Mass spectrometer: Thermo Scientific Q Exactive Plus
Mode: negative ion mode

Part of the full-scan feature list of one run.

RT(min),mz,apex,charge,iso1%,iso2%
4.82,224.057,1.7e5,-,-,-
4.82,344.220,1.2e5,-,-,-
4.83,358.199,6.1e5,1,17,-
4.85,378.168,1.6e5,1,15,-
4.85,344.184,1.6e5,1,17,-
4.85,239.998,1.4e5,1,12,-
4.86,241.073,2.2e5,1,12,-
4.86,201.125,1.2e5,-,-,-
4.86,447.211,1.1e5,1,20,-
4.86,189.077,6.2e5,1,9,-
4.86,227.105,2.9e5,1,13,-
4.86,300.194,2.4e5,1,18,-
4.86,232.120,2.3e5,1,12,-
4.86,261.008,1.6e5,1,9,-
4.88,357.084,1.7e5,1,16,-
4.89,261.129,3.4e5,1,10,-
4.89,176.036,1.4e5,-,-,-
4.89,427.221,1.1e5,-,-,-
4.89,329.209,1.1e5,-,-,-
4.90,277.081,2.7e5,1,12,15
4.90,431.084,2.4e5,1,18,-
4.90,294.072,2.3e5,1,10,-
4.90,419.195,1.9e5,-,-,-
4.90,441.177,1.8e5,-,-,-
4.90,355.025,1.3e5,-,-,-
4.90,429.237,1.3e5,-,-,-
4.90,392.184,1.3e5,1,22,-
4.90,286.073,1.2e5,-,-,-
4.92,372.215,6.9e5,1,15,-
4.92,223.110,1.5e5,-,-,-
4.93,109.030,3.8e5,1,6,-
4.93,216.088,2.9e5,1,8,-
4.93,394.126,1.2e5,-,-,-
4.93,168.031,1.2e5,-,-,-
4.93,647.327,1.1e5,1,36,-
4.94,443.193,6.6e5,1,22,8
4.94,506.189,1.1e5,1,22,-
4.96,241.109,5.5e5,1,12,-
4.96,382.022,2.8e5,1,13,13
4.96,839.891,2.4e5,2,89,-
4.96,304.105,1.4e5,1,14,-
4.96,314.209,1.0e5,-,-,-
4.97,303.063,6.9e5,1,15,-
4.97,313.057,6.2e5,1,13,-
4.97,585.290,1.2e5,1,28,-
4.98,129.056,1.1e6,1,6,-
4.99,336.121,1.2e5,1,14,-
4.99,371.045,1.1e5,-,-,-
4.99,350.137,2.0e5,1,17,-
5.00,143.035,2.9e5,1,6,-
5.00,111.009,2.3e5,-,-,-
5.00,280.084,1.6e5,1,13,-
5.01,225.078,2.1e5,1,12,-
5.01,328.189,1.2e5,1,17,-
5.02,284.162,1.9e5,1,15,-
5.02,293.152,4.9e5,1,16,-
5.02,1051.471,1.3e5,2,102,-
5.03,261.008,1.9e5,1,9,-
5.03,380.147,1.1e5,-,-,-
5.04,344.220,2.5e5,1,20,-
5.08,239.104,3.6e5,1,11,-
5.09,138.056,2.4e5,1,7,-
5.09,233.104,1.3e5,-,-,-
5.09,255.052,1.1e5,-,-,-
5.10,153.020,5.1e5,-,-,-
5.10,451.137,1.4e5,1,19,-
5.11,322.142,1.3e5,1,20,-
5.11,314.173,1.2e5,1,16,-
5.12,333.030,2.4e5,1,13,-
5.12,339.084,1.9e5,1,16,7
5.12,415.221,1.1e5,-,-,-
5.13,263.141,1.2e6,1,13,-
5.13,614.281,1.1e5,1,29,-
5.14,161.082,5.7e5,-,-,-
5.14,284.126,2.4e5,1,11,-
5.14,341.184,1.6e5,-,-,-
5.14,358.199,1.5e5,1,18,-
5.14,364.189,1.5e5,-,-,-
5.14,220.066,1.1e5,-,-,-
5.15,293.115,8.9e5,1,14,2
5.15,261.129,1.5e5,-,-,-
5.15,109.030,1.3e5,-,-,-
5.17,413.205,1.1e5,1,21,-
5.18,211.062,5.1e5,1,11,-
5.18,252.089,4.0e5,1,12,-
5.20,401.074,1.2e5,1,20,-
5.21,496.111,2.5e5,1,25,-
5.21,444.211,1.6e5,1,20,-
5.21,733.391,1.2e5,1,45,11
5.22,357.084,1.2e5,-,-,-
5.22,372.215,1.0e5,-,-,-
5.23,290.116,3.6e5,1,15,-
5.23,258.045,1.5e5,-,-,-
5.24,309.120,3.1e5,1,14,-
5.24,318.111,1.5e5,1,16,-
5.24,165.056,1.1e5,-,-,-
5.24,314.210,2.9e5,1,16,-
5.24,330.204,1.4e5,1,19,-
5.25,443.066,1.4e5,1,23,-
5.28,394.163,1.4e5,1,19,-
5.28,316.152,7.6e5,1,13,-
5.28,259.073,4.9e5,1,13,-
5.28,379.148,3.1e5,-,-,-
5.28,317.126,2.7e5,1,13,-
5.28,482.118,1.4e5,1,20,-
5.30,284.162,2.0e5,1,14,-
5.31,157.087,1.1e5,-,-,-
5.31,201.077,8.4e5,1,10,-
5.31,307.086,4.2e5,1,14,-
5.31,275.024,2.7e5,1,12,-
5.31,358.199,1.8e5,1,17,-
5.31,356.184,1.6e5,1,20,-
5.32,285.045,4.2e5,1,11,-
5.32,331.142,2.5e5,1,22,-
5.32,120.997,1.5e5,-,-,-
5.34,267.099,1.2e6,1,13,-
5.34,165.020,5.5e5,-,-,-
5.34,179.035,2.0e5,1,9,-
5.34,655.344,1.7e5,1,26,-
5.35,260.105,6.6e5,1,12,-
5.35,286.178,6.4e5,1,14,-
5.35,246.099,1.8e5,1,15,-
5.35,403.093,1.6e5,-,-,-
5.36,375.168,1.1e5,1,24,-
5.38,343.200,3.6e5,1,16,-
5.38,554.295,2.0e5,-,-,-
5.38,775.835,1.4e5,2,85,-
5.38,330.066,1.2e5,-,-,-
5.39,188.093,4.2e5,1,9,-
5.41,293.151,1.1e6,1,15,1
5.41,274.120,4.6e5,1,14,-
5.41,369.215,1.4e5,1,16,-
5.42,215.083,1.3e5,1,13,-
5.43,316.188,3.9e5,1,15,-
5.43,304.131,2.7e5,1,18,-
5.43,987.438,1.8e5,2,98,-
5.43,244.047,1.3e5,-,-,-
5.43,399.040,1.2e5,1,24,-
5.43,137.061,2.7e5,1,8,-
5.43,363.110,2.7e5,1,20,-
5.43,227.057,2.2e5,1,18,-
5.43,554.283,2.1e5,1,34,-
5.43,135.045,1.6e5,1,9,-
5.43,249.039,1.5e5,1,11,-
5.45,431.084,2.9e5,1,17,-
5.45,220.062,2.6e5,1,10,-
5.45,357.215,2.2e5,1,18,-
5.45,196.026,1.3e5,-,-,-
5.45,370.163,1.2e5,-,-,-
5.45,157.051,1.0e5,-,-,-
5.46,193.051,2.4e5,1,11,-
5.47,293.125,3.0e5,1,14,-
5.47,310.094,1.5e5,1,13,-
5.48,241.120,3.2e5,1,13,-
5.49,371.099,1.6e5,1,14,-
5.49,444.247,1.4e5,1,19,-
5.49,293.079,1.2e5,1,14,-
5.50,569.116,4.6e5,1,27,6
5.51,308.162,2.4e5,1,14,-
5.51,539.105,2.3e5,1,25,-
5.51,435.130,1.1e5,1,24,-
5.51,181.015,1.0e5,-,-,-
5.51,345.066,1.0e5,-,-,-
5.52,318.110,3.5e5,1,14,-
5.52,289.003,1.4e5,-,-,-
5.52,298.142,1.1e5,-,-,-
5.53,332.126,4.3e5,1,15,-
5.54,261.089,1.2e6,1,14,-
5.54,315.055,4.2e5,1,12,5
5.54,305.078,2.2e5,1,12,-
5.54,246.099,1.8e5,1,10,-
5.54,259.131,1.1e5,-,-,-
5.55,259.073,6.6e5,1,14,-
5.57,343.199,7.3e5,1,16,2
5.57,159.067,6.9e5,1,8,-
5.57,509.095,2.9e5,1,22,-
5.57,406.196,1.2e5,-,-,-
5.59,331.131,4.0e5,1,14,-
5.59,577.136,3.7e5,1,30,7
5.59,350.173,1.3e5,1,17,-
5.59,392.184,1.2e5,1,18,-
5.59,96.960,1.1e5,-,-,-
5.60,316.188,8.4e5,1,16,-
5.60,330.204,5.5e5,1,16,-
5.60,267.129,2.2e5,-,-,-
5.60,393.200,2.1e5,-,-,-
5.60,379.184,1.7e5,-,-,-
5.61,313.057,7.7e5,1,12,-
5.61,275.104,1.1e5,1,18,-
5.62,326.209,2.3e5,1,17,-
5.62,148.077,1.7e5,1,9,-
5.63,150.056,8.7e5,1,7,-
5.63,108.046,4.1e5,1,6,-
5.63,358.199,3.0e5,1,17,-
5.63,344.183,9.2e5,1,15,2
5.63,203.093,1.9e5,1,11,-
5.63,179.119,1.7e5,1,10,-
5.63,236.093,1.5e5,1,14,-
5.63,94.030,1.4e5,-,-,-
5.66,261.125,1.2e6,1,16,-
